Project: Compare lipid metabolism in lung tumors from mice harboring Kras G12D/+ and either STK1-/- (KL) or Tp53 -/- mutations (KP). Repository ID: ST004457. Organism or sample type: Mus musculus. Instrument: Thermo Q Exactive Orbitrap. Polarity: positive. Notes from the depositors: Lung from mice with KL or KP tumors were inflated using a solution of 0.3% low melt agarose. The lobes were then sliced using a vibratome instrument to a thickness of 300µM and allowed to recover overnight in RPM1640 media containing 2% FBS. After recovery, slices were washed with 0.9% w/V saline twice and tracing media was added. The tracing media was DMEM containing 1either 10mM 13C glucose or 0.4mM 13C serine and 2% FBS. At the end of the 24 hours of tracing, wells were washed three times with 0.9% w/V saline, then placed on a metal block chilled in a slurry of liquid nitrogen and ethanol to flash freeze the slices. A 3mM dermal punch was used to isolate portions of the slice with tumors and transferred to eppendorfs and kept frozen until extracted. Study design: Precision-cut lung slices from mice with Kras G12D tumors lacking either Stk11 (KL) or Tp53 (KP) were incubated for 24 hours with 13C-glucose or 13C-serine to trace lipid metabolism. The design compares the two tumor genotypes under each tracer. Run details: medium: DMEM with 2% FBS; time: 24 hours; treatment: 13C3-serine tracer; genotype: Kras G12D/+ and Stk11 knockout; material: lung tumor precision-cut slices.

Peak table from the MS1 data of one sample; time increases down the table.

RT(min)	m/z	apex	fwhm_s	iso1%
16.79	572.540	2.6e6	12	49
16.79	1077.929	1.5e6	29	-
16.80	864.766	1.8e6	12	-
16.80	682.649	7.6e5	14	-
16.81	927.723	3.9e6	16	-
16.82	942.694	1.7e6	12	56
16.82	812.735	8.2e5	7	-
16.82	662.616	7.6e5	16	-
16.83	923.710	5.1e6	16	64
16.83	522.524	3.7e6	8	-
16.83	964.791	6.1e5	14	-
16.83	506.501	8.6e5	8	-
16.84	939.684	1.3e6	14	-
16.85	926.720	6.3e6	15	-
16.85	523.528	1.4e6	7	-
16.85	928.726	1.3e6	14	-
16.85	656.619	6.5e5	8	-
16.85	951.774	6.1e5	15	-
16.86	505.498	2.3e6	8	-
16.86	857.742	2.2e6	24	-
16.86	599.503	7.6e5	17	-
16.86	987.795	6.8e5	7	-
16.86	903.774	6.1e5	9	-
16.87	895.699	6.3e5	13	-
16.87	916.794	6.2e5	15	-
16.88	891.684	1.1e6	26	-
16.89	938.781	7.8e5	29	-
16.90	770.665	1.2e6	7	70
16.90	894.696	1.1e6	12	-
16.91	879.723	2.3e6	46	-
16.91	966.703	1.4e6	34	-
16.91	963.905	1.1e6	44	-
16.91	912.777	7.2e5	15	-
16.92	875.710	5.2e6	31	-
16.92	835.749	5.2e6	30	54
16.92	832.739	4.8e6	31	61
16.92	810.661	1.9e6	12	59
16.92	986.793	9.6e5	14	-
16.92	851.762	7.9e5	15	-
16.93	960.895	9.7e5	46	88
16.94	906.754	4.2e6	35	54
16.94	878.720	3.9e6	46	-
16.94	901.767	1.2e6	9	-
16.94	818.803	9.0e5	15	-
16.95	760.645	4.6e6	10	52
16.95	866.782	9.5e5	20	-
16.95	716.619	6.9e5	7	-
16.96	722.666	2.3e6	12	-
16.96	824.713	1.1e6	11	-
16.98	723.669	1.1e6	12	-
16.99	811.780	4.0e6	14	54
16.99	803.692	3.1e6	12	-
16.99	814.790	1.8e6	15	-
16.99	837.755	1.1e6	28	-
16.99	821.813	8.9e5	12	54
16.99	850.729	6.0e5	13	-
17.00	815.794	2.4e6	13	69
17.00	687.628	1.1e6	8	-
17.00	964.908	6.4e5	44	82
17.01	523.472	1.1e6	29	-
17.02	873.695	6.6e6	17	-
17.02	802.688	5.0e6	30	-
17.02	819.807	1.3e6	14	45
17.02	552.498	1.1e6	14	45
17.02	834.746	1.1e6	29	-
17.02	818.663	1.0e6	13	-
17.02	884.732	9.5e5	15	-
17.02	804.695	9.1e5	13	-
17.02	801.686	7.6e5	29	-
17.02	815.653	7.4e5	8	-
17.02	810.716	7.3e5	16	-
17.03	810.777	3.1e6	18	-
17.03	813.787	2.6e6	16	-
17.03	840.765	2.1e6	9	68
17.03	524.466	7.7e5	14	39
17.04	818.723	3.7e6	19	58
17.04	548.540	2.1e6	8	-
17.04	889.668	1.6e6	16	63
17.04	526.482	1.3e6	24	-
17.04	914.780	1.1e6	16	-
17.05	883.789	5.3e6	16	-
17.05	690.609	1.4e6	12	-
17.05	531.513	7.1e5	8	56
17.05	885.735	6.1e5	11	-
17.06	874.698	3.6e6	18	-
17.06	693.558	9.6e5	13	56
17.06	892.819	7.7e5	10	-
17.06	827.743	7.7e5	14	-
17.07	821.733	5.9e6	19	55
17.07	877.707	5.4e6	17	-
17.07	885.794	2.4e6	13	-
17.07	887.800	2.0e6	12	-
17.07	549.488	1.5e6	14	38
17.07	893.681	1.4e6	20	-
17.07	915.785	9.4e5	22	-
17.07	890.781	8.5e5	16	-
17.07	902.762	7.0e5	4	-
17.09	893.822	8.7e5	10	-
17.09	549.543	7.6e5	8	-
17.09	820.731	7.5e5	10	-
17.10	892.677	2.4e6	16	-
17.10	884.791	2.1e6	13	-
17.10	738.652	1.4e6	12	-
17.10	1000.744	7.6e5	31	-
17.10	886.737	7.0e5	10	58
17.10	742.634	2.1e6	8	-
17.10	889.808	1.5e6	16	-
17.10	886.797	1.4e6	14	-
17.10	891.816	1.3e6	13	-
17.10	626.513	6.3e5	13	-
17.11	912.765	6.0e5	17	-
17.11	623.503	5.9e5	18	-
17.12	913.770	1.1e6	18	-
17.12	999.741	9.4e5	28	-
17.12	955.744	7.7e5	13	-
17.13	888.804	1.3e6	13	-
17.14	743.637	1.3e6	6	-
17.15	698.629	6.3e5	17	-
17.16	968.709	2.7e6	27	-
17.16	978.793	1.2e6	13	36
17.18	965.699	2.2e6	32	-
17.18	918.693	1.9e6	16	60
17.18	989.802	1.4e6	26	62
17.18	890.812	1.1e6	15	-
17.18	970.715	8.6e5	11	48
17.18	598.577	8.4e5	8	59
17.19	954.741	2.5e6	19	-
17.20	746.665	1.3e6	7	58
17.20	911.770	9.3e5	29	-
17.20	957.773	7.9e5	23	-
17.21	1007.875	1.4e6	37	-
17.21	838.748	1.1e6	13	75
17.21	927.774	9.4e5	13	68
17.21	748.527	7.0e5	10	-
17.22	902.719	6.6e6	19	65
17.22	977.790	1.6e6	16	-
17.22	951.792	1.5e6	17	-
17.22	726.618	9.0e5	19	-
17.22	975.782	7.2e5	13	66
17.22	860.677	6.3e5	9	-
17.23	969.712	2.1e6	18	-
17.24	900.774	4.6e6	17	-
17.24	909.764	4.3e6	33	60
17.24	521.456	7.3e5	10	-
17.25	786.661	2.7e6	14	54
17.25	800.682	1.9e6	29	-
17.25	960.783	8.8e5	23	-
17.26	860.753	1.1e6	16	-
17.26	1002.751	1.0e6	21	-
17.27	1424.391	1.9e6	13	-
17.27	904.726	1.2e6	18	-
17.27	934.824	1.2e6	20	-
17.27	908.761	1.0e6	13	-
17.27	1008.875	7.9e5	28	-
17.27	867.837	7.0e5	17	-
17.27	912.777	6.4e5	22	-
17.28	885.845	1.7e6	19	-
17.28	956.769	1.3e6	21	-
17.28	937.875	6.1e5	12	-
17.29	859.749	1.8e6	16	-
17.29	1428.389	1.6e6	14	-
17.29	959.779	1.4e6	25	-
17.29	1004.864	9.5e5	26	-
17.30	1425.392	2.7e6	13	-
17.30	903.820	1.1e6	22	-
17.30	866.833	1.1e6	19	-
17.32	933.858	5.6e6	47	-
17.32	799.679	3.3e6	32	-
17.32	1426.391	2.6e6	16	92
17.32	935.867	2.4e6	49	-
17.32	866.782	1.3e6	10	-
17.32	867.782	1.3e6	14	49
17.32	1429.389	1.2e6	11	45
17.32	928.833	6.7e5	34	-
17.32	886.848	6.5e5	14	-
17.32	935.826	6.4e5	17	-
17.32	895.699	5.9e5	11	-
17.33	884.807	6.9e6	21	64
17.33	722.666	3.2e6	9	47
17.33	999.802	3.1e6	21	28
17.33	984.897	1.0e6	24	79
17.34	727.622	8.3e5	15	46
17.34	1003.754	7.4e5	17	-
17.36	998.799	7.9e6	21	-
17.37	930.848	6.1e6	48	73
17.37	934.861	3.5e6	46	-
17.37	884.841	2.5e6	18	-
17.37	862.822	2.0e6	29	-
17.37	902.817	1.7e6	24	-
17.37	912.838	1.3e6	32	-
17.37	1648.447	1.2e6	21	-
17.37	905.826	1.1e6	21	73
17.37	687.628	1.1e6	6	47
17.37	836.676	1.7e6	13	67
17.37	1650.447	9.0e5	20	68
17.40	762.660	4.3e6	14	50
17.40	958.858	8.9e5	15	78
17.40	768.666	7.0e5	14	-
17.41	863.826	1.4e6	28	-
17.41	1649.447	1.0e6	22	-
